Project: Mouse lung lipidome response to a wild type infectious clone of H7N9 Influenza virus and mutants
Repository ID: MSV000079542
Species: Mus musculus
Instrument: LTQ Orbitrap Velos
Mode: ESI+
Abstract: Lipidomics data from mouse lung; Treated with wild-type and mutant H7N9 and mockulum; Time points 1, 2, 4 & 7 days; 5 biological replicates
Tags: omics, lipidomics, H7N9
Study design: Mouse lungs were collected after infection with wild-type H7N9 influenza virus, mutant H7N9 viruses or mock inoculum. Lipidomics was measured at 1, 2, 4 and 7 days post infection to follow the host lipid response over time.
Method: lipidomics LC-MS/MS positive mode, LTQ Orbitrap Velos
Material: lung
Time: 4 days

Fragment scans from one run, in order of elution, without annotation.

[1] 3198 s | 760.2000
m/z,intensité
184.012,100
185.010,19
355.048,12
371.088,16
429.101,2

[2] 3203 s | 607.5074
m/z,intensité
135.065,3
149.060,3
183.100,2
187.075,3
197.115,3
199.106,2
209.078,3
211.157,3
221.160,2
223.132,2
225.139,2
227.174,2
239.239,2
261.294,4
266.252,3
267.318,3
277.348,4
279.235,100
291.145,4
293.239,3
309.280,4
311.270,3
495.291,7
550.732,3
551.360,58
571.568,3
589.485,14
590.482,7

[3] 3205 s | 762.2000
m/z,intensité
184.073,100
185.077,25
186.077,19
223.063,14
225.056,4
281.051,6
283.048,5
285.009,3
299.060,8
301.058,4
355.069,25
356.070,11
357.067,23
371.100,3
373.099,3
429.087,3
431.086,4
621.483,3

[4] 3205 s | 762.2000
m/z,intensité
184.017,34
185.111,14
186.072,8
267.042,15
267.972,7
269.011,7
341.053,4
355.045,72
356.115,49
357.106,79
371.061,99
372.097,53
373.037,100
373.977,4
429.137,8
430.152,9
431.161,19
445.134,7
446.149,4
447.095,13
448.240,3
449.096,3
577.563,9
621.497,6
702.500,4
719.520,3
727.231,3
744.616,3

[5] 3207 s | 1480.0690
m/z,intensité
720.604,34
721.659,48
722.702,63
723.627,34
732.824,5
733.706,10
734.685,10
735.766,31
736.728,16
746.760,13
747.589,13
748.735,18
749.826,10
758.686,30
759.684,62
760.654,100
761.736,38
762.775,5
773.726,14
774.655,14
845.783,6
904.589,5
941.869,15
942.847,9
943.794,9
944.899,4
1173.841,5
1422.247,19

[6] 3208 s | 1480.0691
m/z,intensité
690.462,4
720.708,89
721.596,96
722.631,69
732.713,19
733.740,20
734.747,31
735.612,16
736.743,7
746.802,29
747.712,15
748.610,31
758.668,68
759.766,100
760.716,60
761.557,6
762.393,6
773.709,12
774.583,8
805.906,4
806.791,6
807.698,6
873.705,4
903.743,8
904.946,12
942.775,9
1015.565,6
1421.107,18

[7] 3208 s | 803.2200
m/z,intensité
184.056,100
185.071,10
382.096,36
383.283,44
416.449,16
517.305,12
562.297,10
564.167,21
604.732,18
618.647,22
620.572,11
634.557,11
638.197,42
661.676,51
676.861,10
679.546,51
680.702,24
697.889,16
728.814,12
742.677,14
743.552,76
744.636,78
745.661,41
758.763,14
759.593,24
760.726,19
784.704,88
785.660,74

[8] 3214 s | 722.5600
m/z,intensité
184.073,100
185.077,24
186.077,11

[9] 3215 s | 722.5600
m/z,intensité
183.973,100
184.989,29
185.969,14
359.253,2
362.221,9
364.211,9
598.528,10
677.485,2
704.507,5

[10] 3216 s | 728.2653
m/z,intensité
184.010,3
279.250,2
355.138,2
371.075,4
445.121,6
487.244,37
488.243,12
545.521,6
547.643,9
548.628,3
565.628,3
587.634,3
607.573,7
608.620,5
629.523,100
630.536,64
668.546,12
669.475,54
709.688,2
710.532,3

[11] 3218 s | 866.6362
m/z,intensité
184.028,5
451.191,5
452.162,3
502.478,2
516.340,2
528.577,3
584.421,4
606.656,2
627.660,2
655.718,3
680.841,4
681.726,100
682.350,3
683.632,4
736.636,2
739.413,2
767.931,4
781.644,5
784.693,2
785.744,3
803.839,3
806.663,7
807.646,10
808.762,10
821.727,2
848.711,27
849.679,3

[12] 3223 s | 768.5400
m/z,intensité
184.033,14
585.563,8
625.601,6
626.669,13
627.604,100
628.489,3
709.534,47
